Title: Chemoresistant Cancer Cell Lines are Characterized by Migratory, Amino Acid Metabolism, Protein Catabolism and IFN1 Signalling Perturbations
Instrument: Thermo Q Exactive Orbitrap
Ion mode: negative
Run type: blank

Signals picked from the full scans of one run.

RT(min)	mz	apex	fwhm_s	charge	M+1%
27.00	195.8549	6.8e5	6	-	-
27.00	232.9244	6.4e5	7	-	-
27.00	199.8496	6.4e5	6	-	-
27.00	176.8253	5.3e5	5	-	-
27.00	385.6951	5.0e5	6	-	-
27.00	173.9572	4.6e5	8	-	-
27.00	383.6973	4.5e5	7	-	-
27.00	218.8277	4.5e5	7	-	-
27.00	173.8294	4.3e5	7	-	-
27.00	194.9395	2.4e5	5	-	-
27.00	381.6990	2.3e5	6	-	-
27.00	201.8471	2.0e5	6	-	-
27.00	236.1055	1.8e5	6	-	-
27.00	472.6299	1.7e5	9	-	-
27.00	175.8275	1.1e5	6	-	-
27.00	141.0302	1.1e5	9	-	-
27.00	152.8670	1.1e5	4	-	-
27.00	200.9860	1.0e5	6	-	-
27.00	130.9570	1.0e5	6	-	-
27.00	150.9378	9.8e4	5	-	-
27.00	96.0089	9.4e4	7	-	-
27.02	399.6650	5.5e5	7	-	-
27.02	235.9533	4.8e5	6	-	-
27.02	94.9928	4.6e5	36	-	-
27.02	492.5938	4.4e5	6	-	-
27.02	286.9115	4.2e5	5	-	-
27.02	310.9011	3.3e5	6	-	-
27.02	98.9666	3.2e5	7	-	-
27.02	494.5917	2.8e5	8	-	-
27.02	98.0245	2.7e5	9	-	-
27.02	318.7238	2.6e5	6	-	-
27.02	111.0198	2.3e5	10	-	-
27.02	288.9087	2.3e5	5	-	-
27.02	209.9339	2.2e5	5	-	-
27.02	407.6568	2.2e5	7	-	-
27.02	125.0354	2.1e5	9	-	-
27.02	292.8908	2.1e5	5	-	-
27.02	100.0038	1.8e5	7	-	-
27.02	216.7803	1.5e5	5	-	-
27.02	387.6937	1.5e5	6	-	-
27.02	114.0195	1.5e5	7	-	-
27.02	95.0248	1.3e5	11	-	-
27.02	110.0357	1.2e5	10	-	-
27.02	172.1422	1.1e5	6	-	-
27.02	496.5899	1.1e5	5	-	-
27.02	129.0303	1.0e5	7	-	-
27.02	344.9616	9.7e4	5	-	-
27.02	233.9237	9.4e4	4	-	-
27.03	136.0514	3.5e5	10	-	-
27.03	484.8787	3.2e5	7	1	31
27.03	180.0333	2.6e5	6	-	-
27.03	139.0069	2.3e5	21	-	-
27.03	562.8562	1.6e5	5	-	-
27.03	107.0249	1.6e5	11	-	-
27.03	236.0953	1.5e5	6	-	-
27.03	342.1339	1.5e5	7	-	-
27.03	474.8420	1.5e5	5	-	-
27.03	99.0198	1.1e5	14	-	-
27.03	488.5973	1.1e5	6	-	-
27.03	123.0198	1.0e5	6	-	-
27.03	146.9258	9.1e4	6	-	-
27.05	157.1231	5.3e5	9	-	-
27.05	414.8748	3.6e5	6	-	-
27.05	490.5955	3.3e5	6	-	-
27.05	113.0355	2.9e5	8	-	-
27.05	127.9479	1.8e5	10	-	-
27.05	474.6281	1.6e5	8	-	-
27.05	137.0354	1.5e5	10	-	-
27.05	581.5261	1.2e5	6	-	-
27.05	588.8486	1.1e5	6	-	-
27.05	138.0306	9.1e4	8	-	-
27.06	390.6995	7.8e5	6	-	-
27.06	307.7607	6.8e5	7	-	-
27.06	396.6932	6.0e5	6	-	-
27.06	109.0405	4.3e5	12	-	-
27.06	196.8528	4.0e5	6	-	-
27.06	194.8553	3.8e5	6	-	-
27.06	330.9008	3.7e5	5	-	-
27.06	121.0293	3.6e5	13	-	-
27.06	426.8888	2.9e5	5	-	-
27.06	294.1341	2.3e5	9	-	-
27.06	241.1806	2.2e5	10	-	-
27.06	149.0605	2.2e5	7	-	-
27.06	270.9346	1.8e5	7	-	-
27.06	277.1441	1.6e5	7	-	-
27.06	174.9043	1.6e5	9	-	-
27.06	213.7835	1.5e5	6	-	-
27.06	396.8644	1.5e5	6	-	-
27.06	108.0201	1.3e5	11	-	-
27.06	198.8506	1.3e5	7	-	-
27.06	249.0318	1.3e5	7	-	-
27.06	178.8148	1.2e5	9	-	-
27.06	152.0463	1.1e5	12	-	-
27.06	127.0510	1.0e5	10	-	-
27.06	416.8708	9.5e4	4	-	-
27.08	252.9240	8.3e5	7	-	-
27.08	336.8979	8.1e5	7	1	22
27.08	194.9055	7.7e5	8	-	-
27.08	185.1544	6.7e5	7	1	12
27.08	481.6300	6.4e5	5	-	-
27.08	132.9291	6.1e5	43	-	-
27.08	483.6282	5.6e5	6	-	-
27.08	348.9116	4.4e5	7	1	18
27.08	258.9206	4.3e5	7	-	-
27.08	234.9130	4.1e5	6	-	-
27.08	485.6257	3.8e5	6	-	-
27.08	272.8827	3.7e5	6	-	-
27.08	198.9544	3.6e5	9	-	-
27.08	104.9278	3.6e5	13	-	-
27.08	148.9178	3.0e5	11	-	-
27.08	372.9140	2.4e5	8	-	-
27.08	335.9014	2.2e5	7	-	-
27.08	275.9346	2.1e5	6	-	-
27.08	479.6316	2.1e5	5	-	-
27.08	140.9859	1.9e5	9	-	-
27.08	572.5608	1.8e5	4	-	-
27.08	134.9729	1.8e5	9	-	-
27.08	574.5582	1.7e5	7	-	-
27.08	398.6909	1.6e5	4	-	-
27.08	121.0405	1.6e5	17	-	-
27.08	121.0517	1.4e5	7	-	-
27.08	140.0463	1.4e5	10	-	-
27.08	214.9262	1.3e5	7	-	-
27.08	285.2067	1.3e5	9	-	-
27.08	197.1543	1.3e5	13	-	-
27.08	277.9309	1.2e5	5	-	-
27.08	215.1647	1.2e5	8	-	-
27.08	124.0513	1.1e5	10	-	-
27.08	252.9445	1.1e5	6	-	-
27.08	512.8553	9.8e4	4	-	-
27.08	366.0346	9.7e4	6	-	-
27.08	139.0511	9.1e4	8	-	-
27.09	276.9312	5.7e5	7	-	-
27.09	138.9702	3.1e5	7	-	-
27.09	288.0572	2.5e5	7	-	-
27.09	356.8974	2.5e5	6	-	-
27.09	138.9873	2.0e5	6	-	-
27.09	251.9469	1.8e5	8	-	-
27.09	97.0404	1.8e5	11	-	-
27.09	106.9261	1.8e5	10	-	-
27.09	570.5623	1.7e5	6	-	-
27.09	257.9243	1.5e5	6	-	-
27.09	254.9134	1.5e5	6	-	-
27.09	392.8630	1.4e5	9	-	-
27.09	177.1387	1.3e5	6	-	-
27.09	221.8738	1.3e5	6	-	-
27.09	434.8750	1.2e5	5	-	-
27.09	195.9054	1.2e5	8	-	-
27.09	115.0509	1.1e5	8	-	-
27.09	197.9576	1.0e5	6	-	-
27.09	259.9204	1.0e5	4	-	-
27.09	183.9129	9.7e4	5	-	-
27.09	175.9462	9.1e4	5	-	-
27.11	408.8925	5.0e5	6	-	-
27.11	155.9968	4.6e5	6	-	-
27.11	329.9238	2.7e5	8	-	-
27.11	122.0358	2.4e5	11	-	-
27.11	176.9357	2.4e5	16	-	-
27.11	148.0514	2.1e5	6	-	-
27.11	104.9999	1.8e5	26	-	-
27.11	338.8868	1.8e5	6	-	-
27.11	114.9276	1.6e5	6	-	-
27.11	150.9158	1.6e5	9	-	-
27.11	278.9202	1.4e5	6	-	-
27.11	111.0561	1.4e5	7	-	-
27.11	176.8935	1.3e5	12	-	-
27.11	386.0334	1.2e5	4	-	-
27.11	311.2224	1.2e5	10	-	-
27.11	134.0358	1.1e5	11	-	-
27.11	565.5939	1.1e5	4	-	-
27.11	154.0619	1.0e5	9	-	-
27.11	132.0565	9.0e4	6	-	-
27.12	154.9595	4.3e5	16	-	-
27.12	232.9366	2.2e5	11	-	-
27.12	312.9038	1.5e5	9	-	-
27.12	94.9695	1.5e5	9	-	-
27.12	114.9205	1.2e5	8	-	-
27.12	114.9425	1.1e5	5	-	-
27.14	194.9459	4.4e5	9	-	-
27.14	106.0409	4.1e5	13	-	-
27.14	234.9256	2.1e5	10	-	-
27.14	330.9142	1.9e5	5	-	-
27.14	206.0465	1.2e5	6	-	-
27.16	89.0242	7.8e5	24	-	-
27.16	191.0195	7.3e5	14	1	9
27.16	123.9462	2.3e5	14	-	-
27.16	114.9445	1.9e5	7	-	-
27.16	256.8598	1.0e5	7	-	-
27.16	421.1679	9.8e4	6	-	-
27.17	168.0499	6.5e5	32	-	-
27.17	366.9896	1.3e5	8	-	-
27.17	157.0505	1.1e5	14	-	-
27.17	122.0265	1.0e5	6	-	-
27.19	116.9283	5.3e5	18	-	-
27.19	143.0347	1.4e5	12	-	-
27.20	169.0980	2.6e5	59	-	-
27.20	117.9315	1.6e5	4	-	-
27.20	157.0869	9.5e4	8	-	-
27.22	120.9721	6.0e5	31	-	-
27.22	156.9484	3.8e5	16	-	-
